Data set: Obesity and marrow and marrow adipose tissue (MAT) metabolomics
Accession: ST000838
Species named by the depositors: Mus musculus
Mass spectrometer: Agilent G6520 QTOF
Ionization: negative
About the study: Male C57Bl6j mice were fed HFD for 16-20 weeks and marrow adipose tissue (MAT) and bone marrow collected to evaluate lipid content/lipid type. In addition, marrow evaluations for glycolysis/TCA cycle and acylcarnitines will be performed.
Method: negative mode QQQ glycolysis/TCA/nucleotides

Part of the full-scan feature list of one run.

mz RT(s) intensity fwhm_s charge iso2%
421.228 1635 3.0e3 11 - -
59.014 1635 2.3e3 6 - -
265.150 1635 1.3e3 16 - -
490.285 1635 1.1e3 35 - -
280.985 1635 1.0e3 25 - -
433.299 1636 2.4e3 54 - -
503.279 1636 2.1e3 101 - -
227.203 1636 1.3e3 9 - -
530.323 1636 1.3e3 66 - -
346.879 1637 1.0e3 17 - -
253.218 1637 1.0e3 13 - -
241.219 1637 9.9e2 11 - -
297.154 1639 1.2e3 17 - -
294.890 1639 9.3e2 39 - -
504.302 1639 8.9e2 8 - -
293.180 1641 1.1e3 16 - -
311.171 1642 2.7e3 18 1 -
256.237 1642 1.7e3 29 - -
337.900 1642 8.8e2 22 - -
174.957 1644 1.2e3 132 - -
529.294 1644 9.0e2 145 - -
325.186 1646 2.4e3 11 1 -
284.269 1649 1.2e3 46 - -
268.903 1651 1.3e3 76 - -
230.987 1651 1.1e3 23 - -
281.250 1654 1.5e3 268 - -
515.286 1654 1.0e3 66 - -
234.924 1657 2.8e3 251 - -
289.911 1659 8.8e2 25 - -
59.015 1661 1.3e3 9 - -
195.811 1661 1.0e3 48 - -
209.935 1661 9.5e2 69 - -
287.913 1667 2.1e3 300 - -
473.271 1669 9.7e2 23 - -
339.036 1671 1.0e3 58 - -
337.900 1676 9.5e2 17 - -
289.908 1678 1.0e3 16 - -
230.987 1686 9.0e2 51 - -
352.859 1690 1.0e3 38 - -
346.879 1698 1.1e3 151 - -
289.909 1699 1.0e3 12 - -
311.906 1703 1.1e3 84 - -
470.259 1710 9.0e2 32 - -
421.225 1714 9.2e2 8 1 -
207.070 1716 2.1e3 115 - -
209.935 1717 1.0e3 108 - -
325.020 1719 2.1e3 298 - -
134.893 1729 9.9e2 44 - -
327.018 1734 1.1e3 188 - -
462.265 1734 1.0e3 9 - -
365.890 1737 8.9e2 107 - -
256.239 1746 1.1e3 6 - -
311.906 1754 1.0e3 39 - -
501.268 1760 9.6e2 91 - -
256.237 1763 1.2e3 17 - -
488.283 1763 1.0e3 67 - -
284.269 1765 1.1e3 140 - -
311.172 1765 1.0e3 34 - -
59.014 1766 1.2e3 5 - -
311.170 1769 1.1e3 107 - -
421.226 1776 1.2e3 57 - -
380.978 1777 1.0e3 19 - -
279.236 1777 9.2e2 22 - -
339.035 1783 9.6e2 152 - -
325.186 1788 9.3e2 14 - -
325.184 1800 1.1e3 14 - -
168.990 1803 9.1e2 56 - -
501.266 1806 8.9e2 43 - -
345.091 1812 9.2e2 43 - -
256.238 1821 1.0e3 35 - -
421.228 1829 1.2e3 61 - -
256.240 1830 9.6e2 8 - -
289.911 1831 1.0e3 23 - -
327.017 1831 9.8e2 76 - -
290.909 1832 1.2e3 7 - -
279.234 1834 8.8e2 45 - -
281.252 1842 1.2e3 11 - -
249.977 1843 1.0e3 44 - -
503.277 1846 9.0e2 96 - -
421.228 1887 9.1e2 44 - -
195.812 1902 8.8e2 124 - -
289.910 1904 8.8e2 36 - -
489.276 1906 9.2e2 19 - -
256.237 1928 1.2e3 130 - -
325.020 1930 1.3e3 187 - -
396.867 1944 9.2e2 55 - -
268.902 1945 1.2e3 98 - -
287.913 1951 1.4e3 60 - -
268.903 1975 9.0e2 7 - -
256.238 1992 1.1e3 32 - -
287.914 2001 1.4e3 58 - -
287.912 2024 1.1e3 18 - -
284.270 2036 9.1e2 33 - -
366.887 2037 1.1e3 8 - -
325.023 2050 1.2e3 17 - -
281.248 2064 1.6e3 8 - -
256.236 2074 1.2e3 17 - -
249.111 2081 9.7e2 8 - -
421.229 2086 1.5e3 5 - -
325.184 2086 9.5e2 7 - -
